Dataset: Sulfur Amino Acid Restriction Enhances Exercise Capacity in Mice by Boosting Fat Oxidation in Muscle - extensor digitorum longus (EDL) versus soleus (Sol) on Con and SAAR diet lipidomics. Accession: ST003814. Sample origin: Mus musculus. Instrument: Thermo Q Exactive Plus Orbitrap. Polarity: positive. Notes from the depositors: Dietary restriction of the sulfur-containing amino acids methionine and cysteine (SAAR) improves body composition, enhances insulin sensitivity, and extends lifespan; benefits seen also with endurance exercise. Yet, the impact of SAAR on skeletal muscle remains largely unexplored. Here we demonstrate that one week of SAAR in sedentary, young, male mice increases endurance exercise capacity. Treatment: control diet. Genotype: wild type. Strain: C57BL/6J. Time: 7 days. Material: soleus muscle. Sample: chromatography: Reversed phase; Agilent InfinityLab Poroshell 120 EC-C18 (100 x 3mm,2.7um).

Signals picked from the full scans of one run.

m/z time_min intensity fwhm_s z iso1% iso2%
540.332 7.94 2.3e5 14 1 44 -
259.154 7.94 1.6e5 9 - - -
607.457 7.94 1.5e5 12 2 66 -
363.196 7.94 1.3e5 14 - - -
347.315 7.94 1.0e5 10 - - -
364.341 7.94 7.7e4 9 - - -
553.327 7.94 6.5e4 6 - - -
313.143 7.96 4.6e5 9 1 22 -
555.452 7.96 2.0e5 12 - - -
573.462 7.96 1.8e5 12 1 39 -
273.184 7.96 1.2e5 17 - - -
351.099 7.96 8.7e4 6 - - -
298.274 7.96 8.3e4 23 - - -
423.346 7.96 7.1e4 7 - - -
553.494 7.96 6.8e4 9 - - -
510.451 7.96 6.2e4 13 - - -
568.362 7.96 5.9e4 10 - - -
400.181 7.96 5.0e4 12 - - -
642.342 7.98 5.7e5 10 1 39 12
612.467 7.98 1.7e5 12 - - -
291.252 7.98 1.5e5 10 - - -
313.234 7.98 1.3e5 10 - - -
259.169 7.98 1.2e5 22 - - -
660.567 7.98 1.1e5 10 1 50 -
647.297 7.98 1.0e5 9 - - -
646.551 7.98 1.0e5 12 - - -
468.404 7.98 9.5e4 22 - - -
409.330 7.98 8.7e4 13 - - -
338.266 7.98 8.1e4 10 - - -
403.247 7.98 6.1e4 17 - - -
328.320 7.98 5.9e4 7 - - -
269.226 8.01 6.2e5 9 1 20 23
350.305 8.01 5.7e5 9 1 21 -
688.520 8.01 5.3e5 13 1 38 -
404.351 8.01 5.3e5 10 1 27 -
378.336 8.01 4.3e5 10 - - -
521.343 8.01 4.3e5 17 1 16 -
678.254 8.01 1.9e5 12 1 37 -
418.331 8.01 1.5e5 12 - - -
468.368 8.01 1.4e5 10 - - -
619.438 8.01 1.1e5 10 - - -
368.315 8.01 1.1e5 91 - - -
442.388 8.01 1.0e5 20 - - -
344.227 8.01 8.4e4 195 - - -
378.263 8.01 7.7e4 7 - - -
878.640 8.01 7.3e4 25 - - -
395.315 8.01 7.1e4 42 - - -
353.304 8.01 7.0e4 42 - - -
672.566 8.01 6.4e4 9 - - -
482.420 8.01 6.4e4 61 - - -
364.320 8.01 6.0e4 23 - - -
272.185 8.01 5.4e4 32 - - -
544.339 8.03 3.7e5 15 1 34 -
422.323 8.03 3.7e5 9 1 26 -
397.331 8.03 2.6e5 10 1 26 -
496.435 8.03 1.3e5 14 - - -
590.321 8.03 1.3e5 9 - - -
526.395 8.03 1.0e5 20 - - -
556.455 8.03 9.3e4 12 - - -
636.478 8.03 8.3e4 9 2 109 -
517.436 8.03 8.2e4 9 - - -
360.237 8.03 7.7e4 36 - - -
419.313 8.03 7.4e4 30 - - -
341.268 8.03 7.3e4 13 - - -
438.342 8.03 7.0e4 15 - - -
354.263 8.03 6.5e4 9 - - -
333.242 8.03 5.5e4 22 - - -
574.316 8.06 5.9e5 10 1 40 -
579.271 8.06 1.8e5 12 1 42 -
351.325 8.06 8.8e4 10 - - -
400.596 8.06 7.7e4 6 - - -
345.184 8.06 7.6e4 10 - - -
484.435 8.06 7.4e4 22 - - -
484.276 8.06 6.5e4 7 - - -
551.354 8.06 5.9e4 7 - - -
368.351 8.06 5.6e4 6 - - -
258.242 8.08 2.8e5 12 - - -
356.352 8.08 1.6e5 9 - - -
341.208 8.08 1.3e5 33 - - -
356.279 8.08 1.0e5 10 - - -
470.420 8.08 9.0e4 28 - - -
834.615 8.08 7.8e4 29 1 60 -
333.314 8.08 6.5e4 6 - - -
462.293 8.08 6.2e4 19 - - -
692.494 8.08 5.7e4 10 - - -
540.462 8.08 5.5e4 46 - - -
437.346 8.08 5.2e4 6 - - -
293.208 8.10 5.2e5 48 - - -
438.227 8.10 2.9e5 12 1 31 -
443.182 8.10 2.4e5 13 1 33 -
670.509 8.10 2.4e5 10 1 41 -
790.588 8.10 2.0e5 30 1 44 -
357.347 8.10 1.6e5 9 - - -
363.220 8.10 8.5e4 7 - - -
482.368 8.10 7.8e4 23 - - -
390.336 8.10 6.9e4 15 - - -
478.293 8.10 6.2e4 12 - - -
292.235 8.10 6.0e4 19 - - -
253.252 8.10 5.8e4 12 - - -
521.308 8.10 5.7e4 7 - - -
410.347 8.13 5.7e5 10 1 16 -
450.357 8.13 5.5e5 10 1 33 -
253.216 8.13 2.1e5 26 - - -
255.210 8.13 2.0e5 10 - - -
421.200 8.13 1.4e5 13 1 33 -
314.268 8.13 1.2e5 22 - - -
542.322 8.13 1.1e5 16 - - -
346.331 8.13 8.0e4 7 - - -
296.294 8.13 7.7e4 7 - - -
274.224 8.13 7.4e4 17 - - -
415.302 8.13 6.8e4 9 - - -
628.462 8.13 6.3e4 25 - - -
295.263 8.13 5.5e4 19 - - -
396.347 8.13 5.1e4 6 - - -
526.293 8.15 6.0e5 10 1 30 -
702.399 8.15 4.3e5 12 1 49 10
286.310 8.15 3.6e5 12 1 20 -
485.338 8.15 3.1e5 9 - - -
297.278 8.15 2.1e5 12 - - -
707.354 8.15 1.9e5 9 1 38 -
393.321 8.15 1.2e5 9 - - -
367.320 8.15 1.1e5 25 - - -
269.211 8.15 1.0e5 34 - - -
349.309 8.15 9.7e4 16 - - -
665.499 8.15 9.4e4 9 2 56 -
311.200 8.15 7.3e4 6 - - -
677.480 8.15 6.9e4 10 - - -
648.467 8.15 6.9e4 13 - - -
341.174 8.15 5.3e4 13 - - -
430.258 8.18 4.1e5 10 1 29 -
746.562 8.18 2.9e5 12 1 36 -
253.195 8.18 1.6e5 15 - - -
435.213 8.18 1.6e5 13 - - -
507.328 8.18 1.0e5 12 - - -
458.289 8.18 9.8e4 13 - - -
456.404 8.18 7.0e4 33 - - -
413.232 8.20 2.9e5 12 1 29 -
694.519 8.20 7.8e4 9 2 72 -
604.441 8.20 7.8e4 15 - - -
931.635 8.20 6.2e4 7 2 100 -
273.167 8.20 5.7e4 29 - - -
510.275 8.23 5.9e5 10 1 34 -
378.336 8.23 5.9e5 15 1 24 -
269.226 8.23 5.4e5 15 - - -
299.200 8.23 4.1e5 19 1 19 -
349.294 8.23 3.2e5 9 - - -
444.368 8.23 2.1e5 15 - - -
597.379 8.23 2.0e5 9 1 40 -
406.367 8.23 1.6e5 16 1 26 -
583.364 8.23 1.2e5 9 - - -
627.390 8.23 1.0e5 9 - - -
426.639 8.23 6.8e4 7 - - -
612.760 8.23 6.0e4 10 - - -
702.535 8.25 4.3e5 13 1 40 -
448.339 8.25 3.5e5 9 1 26 -
324.289 8.25 3.1e5 17 1 22 -
366.321 8.25 1.9e5 9 - - -
909.622 8.25 1.1e5 10 2 87 -
358.367 8.25 1.1e5 12 - - -
704.436 8.25 7.4e4 6 - - -
594.973 8.25 7.0e4 143 - - -
611.395 8.25 6.8e4 6 - - -
619.918 8.25 6.2e4 25 - - -
540.425 8.25 5.7e4 28 - - -
569.905 8.25 5.5e4 15 - - -
580.360 8.27 2.6e5 13 1 31 -
728.551 8.27 1.7e5 10 1 33 -
463.302 8.27 1.3e5 12 - - -
554.287 8.27 1.3e5 7 - - -
297.184 8.27 9.6e4 10 - - -
597.751 8.27 8.9e4 6 3 65 -
355.187 8.27 8.0e4 6 - - -
546.355 8.27 7.4e4 13 - - -
291.268 8.27 6.9e4 12 - - -
441.320 8.27 6.8e4 10 - - -
255.174 8.27 6.6e4 25 - - -
316.198 8.27 6.3e4 7 - - -
346.271 8.27 5.5e4 12 - - -
329.210 8.30 3.7e5 16 1 21 -
309.278 8.30 2.4e5 12 1 22 -
762.456 8.30 2.2e5 10 1 49 -
887.609 8.30 1.2e5 12 2 102 -
380.258 8.30 1.2e5 7 - - -
404.242 8.30 8.8e4 16 - - -
583.075 8.30 7.7e4 7 3 89 -
370.214 8.30 6.3e4 6 - - -
384.347 8.30 5.3e4 15 - - -
517.371 8.30 5.3e4 7 - - -
273.096 8.32 2.4e5 9 - - -
843.583 8.32 2.2e5 12 2 81 -
259.154 8.32 1.9e5 10 - - -
504.352 8.32 1.9e5 10 - - -
409.198 8.32 1.7e5 13 - - -
387.216 8.32 1.6e5 13 1 28 -
865.596 8.32 1.6e5 10 2 89 -
462.306 8.32 1.4e5 12 - - -
767.412 8.32 1.4e5 10 1 58 -
560.415 8.32 7.8e4 16 - - -
441.188 8.32 7.6e4 9 - - -
269.138 8.32 7.2e4 7 - - -
492.316 8.32 7.0e4 10 - - -
528.425 8.32 6.1e4 73 - - -
466.425 8.32 5.2e4 16 - - -
658.509 8.35 6.3e5 13 1 39 7
297.159 8.35 2.0e5 9 - - -
267.174 8.35 1.4e5 10 - - -
421.339 8.35 1.1e5 10 - - -
294.211 8.35 9.6e4 52 - - -
568.400 8.35 7.6e4 9 - - -
486.321 8.35 5.5e4 7 - - -
540.411 8.35 5.2e4 12 - - -
414.321 8.37 3.9e5 12 1 21 -
821.570 8.37 2.4e5 9 2 91 -
379.320 8.37 1.6e5 20 1 29 -
305.268 8.37 1.4e5 10 - - -
500.372 8.37 1.3e5 10 - - -
419.276 8.37 1.1e5 12 - - -
296.294 8.37 1.1e5 10 - - -
397.294 8.37 1.1e5 15 - - -
327.250 8.37 8.1e4 7 - - -
512.396 8.37 5.3e4 10 - - -
314.341 8.37 5.0e4 6 - - -
480.157 8.40 5.5e5 9 1 24 20
297.242 8.40 3.5e5 13 1 16 -
414.357 8.40 3.5e5 13 1 24 -
298.082 8.40 2.7e5 9 - - -
341.108 8.40 1.6e5 9 - - -
473.344 8.40 1.1e5 10 - - -
251.237 8.40 6.9e4 19 - - -
610.184 8.40 5.4e4 150 - - -
530.369 8.40 5.4e4 16 - - -
299.061 8.42 4.8e5 9 - - -
562.235 8.42 4.2e5 9 1 34 20
485.112 8.42 4.2e5 9 1 28 18
476.373 8.42 2.6e5 10 1 35 -
799.557 8.42 2.5e5 10 2 111 -
475.297 8.42 2.5e5 13 1 31 -
333.276 8.42 2.4e5 9 - - -
281.051 8.42 2.3e5 9 - - -
355.069 8.42 2.2e5 9 - - -
267.210 8.42 2.0e5 19 1 24 -
495.272 8.42 2.0e5 12 1 33 -
285.185 8.42 1.5e5 10 - - -
272.258 8.42 1.2e5 22 - - -
300.061 8.42 1.1e5 7 - - -
518.347 8.42 9.7e4 13 - - -
356.352 8.42 7.4e4 9 - - -
786.593 8.42 7.0e4 6 - - -
539.050 8.42 6.2e4 10 3 74 -
572.394 8.42 6.0e4 10 - - -
337.235 8.42 5.7e4 34 - - -
410.399 8.42 5.2e4 6 - - -
490.316 8.44 5.4e5 12 1 31 13
430.389 8.44 3.4e5 10 1 23 -
788.609 8.44 2.9e5 10 1 48 -
777.544 8.44 2.8e5 10 2 84 -
331.190 8.44 2.3e5 10 - - -
473.290 8.44 2.2e5 10 1 25 -
516.389 8.44 8.4e4 18 - - -
562.402 8.44 7.3e4 10 - - -
307.224 8.44 5.4e4 43 - - -
369.383 8.47 1.5e5 12 - - -
400.378 8.47 1.0e5 9 - - -
270.315 8.47 9.1e4 9 - - -
330.300 8.47 7.0e4 18 - - -
454.292 8.49 3.9e5 9 1 22 -
755.531 8.49 3.1e5 12 2 75 -
429.318 8.49 2.2e5 10 - - -
697.645 8.49 8.4e4 10 - - -
804.604 8.49 6.6e4 12 - - -
390.297 8.49 5.8e4 29 - - -
407.336 8.52 2.4e5 9 1 20 -
336.326 8.52 1.9e5 12 - - -
370.295 8.52 1.5e5 12 - - -
478.352 8.52 8.7e4 10 - - -
426.393 8.52 6.8e4 18 - - -
305.283 8.52 6.7e4 12 - - -
375.250 8.52 6.0e4 7 - - -
506.384 8.52 5.8e4 21 - - -
848.630 8.52 5.7e4 26 - - -
480.441 8.52 5.4e4 9 - - -
381.336 8.54 6.2e5 10 1 23 -
255.210 8.54 6.0e5 10 1 21 -
323.198 8.54 3.6e5 13 1 24 -
717.614 8.54 3.3e5 12 1 47 -
733.518 8.54 2.7e5 10 2 84 -
363.286 8.54 2.6e5 10 1 22 -
454.425 8.54 1.5e5 13 1 28 -
492.368 8.54 9.9e4 10 - - -
363.325 8.54 8.3e4 10 - - -
440.410 8.54 7.1e4 12 - - -
452.358 8.54 7.1e4 10 - - -
383.351 8.54 6.1e4 6 - - -
706.452 8.54 5.5e4 6 - - -
309.203 8.54 5.2e4 10 - - -
403.318 8.54 5.1e4 7 - - -
376.318 8.54 5.0e4 7 - - -
468.441 8.57 2.3e5 12 1 32 -
313.216 8.57 1.5e5 19 - - -
544.338 8.57 9.9e4 10 - - -
482.457 8.57 7.5e4 12 - - -
846.651 8.57 6.0e4 10 - - -
739.595 8.57 5.0e4 9 - - -
341.305 8.59 5.9e5 35 1 24 -
440.373 8.59 1.5e5 10 1 33 -
267.174 8.59 1.3e5 9 - - -
398.362 8.59 8.2e4 35 - - -
308.294 8.59 5.3e4 27 - - -
711.505 8.62 2.8e5 10 2 80 -
372.230 8.62 1.6e5 10 - - -
400.321 8.62 1.1e5 24 - - -
436.399 8.62 7.4e4 10 - - -
462.415 8.62 7.3e4 9 - - -
450.415 8.62 6.6e4 10 - - -
362.282 8.62 5.2e4 7 - - -
346.274 8.62 5.2e4 10 - - -
265.195 8.62 5.1e4 10 - - -
331.224 8.62 5.1e4 7 - - -
689.492 8.64 3.0e5 10 2 67 -
385.292 8.64 2.4e5 9 1 18 -
283.205 8.64 2.3e5 13 1 19 -
329.245 8.64 2.1e5 18 1 21 -
271.242 8.64 1.8e5 16 - - -
716.552 8.64 1.7e5 15 1 41 -
533.884 8.64 1.5e5 116 - - -
760.577 8.64 1.1e5 13 1 42 -
310.238 8.64 8.0e4 6 - - -
408.368 8.64 7.9e4 13 - - -
593.906 8.64 6.9e4 49 - - -
253.195 8.64 6.0e4 21 - - -
502.389 8.67 5.2e4 9 - - -
667.479 8.69 2.6e5 10 2 86 -
480.309 8.69 1.2e5 9 - - -
372.347 8.69 9.9e4 13 - - -
538.483 8.69 5.8e4 16 - - -
344.316 8.72 5.3e5 12 1 23 -
672.526 8.72 3.3e5 16 1 37 -
293.247 8.72 2.1e5 27 1 19 -
416.337 8.72 1.1e5 16 - - -
480.345 8.72 1.0e5 9 - - -
394.368 8.72 9.7e4 18 - - -
487.360 8.72 7.7e4 10 - - -
380.352 8.72 7.4e4 19 - - -
326.305 8.72 5.6e4 19 - - -
324.138 8.72 5.6e4 9 - - -
512.467 8.72 5.3e4 30 - - -
321.240 8.74 5.5e5 44 1 19 -
645.466 8.74 2.7e5 10 2 69 -
299.258 8.74 2.2e5 34 1 23 -
253.252 8.74 1.4e5 37 - - -
484.436 8.74 6.1e4 28 - - -
281.190 8.77 3.5e5 9 1 19 -
341.266 8.77 3.0e5 9 - - -
510.356 8.77 1.9e5 9 - - -
336.311 8.77 1.3e5 10 - - -
456.404 8.77 9.4e4 24 - - -
364.342 8.77 8.5e4 10 - - -
418.389 8.77 8.4e4 9 - - -
526.483 8.77 6.1e4 15 - - -
319.284 8.79 6.2e5 10 1 18 -
628.499 8.79 4.4e5 13 1 30 -
538.316 8.79 2.9e5 12 1 38 -
623.453 8.79 2.3e5 10 2 71 -
543.272 8.79 9.7e4 10 - - -
450.355 8.79 8.3e4 10 - - -
334.237 8.82 1.1e5 9 - - -
267.268 8.82 9.8e4 62 - - -
285.242 8.82 8.4e4 13 - - -
325.234 8.82 5.4e4 7 - - -
352.321 8.84 3.9e5 16 1 23 -
601.439 8.84 2.2e5 10 2 64 -
374.302 8.84 8.6e4 15 - - -
709.025 8.84 6.4e4 97 1 48 -
425.410 8.84 5.5e4 9 - - -
439.425 8.84 5.4e4 12 - - -
269.226 8.86 5.6e5 10 1 19 -
351.206 8.86 4.2e5 6 1 27 -
350.199 8.86 2.6e5 9 - - -
443.334 8.86 2.1e5 12 1 16 -
384.383 8.86 7.5e4 10 - - -
293.175 8.86 6.1e4 15 - - -
323.175 8.89 1.9e5 9 1 20 -
579.426 8.89 1.8e5 10 2 64 -
421.352 8.89 9.9e4 13 - - -
286.274 8.89 9.9e4 12 - - -
322.167 8.89 7.9e4 9 - - -
278.248 8.89 6.4e4 21 - - -
281.247 8.91 2.8e5 34 1 21 -
506.280 8.91 1.5e5 10 1 36 -
383.140 8.91 1.2e5 9 - - -
313.213 8.91 9.8e4 13 - - -
385.378 8.91 7.9e4 9 - - -
464.358 8.91 7.6e4 7 - - -
492.368 8.91 7.0e4 10 - - -
409.367 8.91 6.8e4 12 - - -
254.248 8.91 5.4e4 15 - - -
478.352 8.91 5.3e4 7 - - -
297.240 8.94 1.9e5 10 - - -
342.300 8.94 7.0e4 33 - - -
275.258 8.94 6.9e4 9 - - -
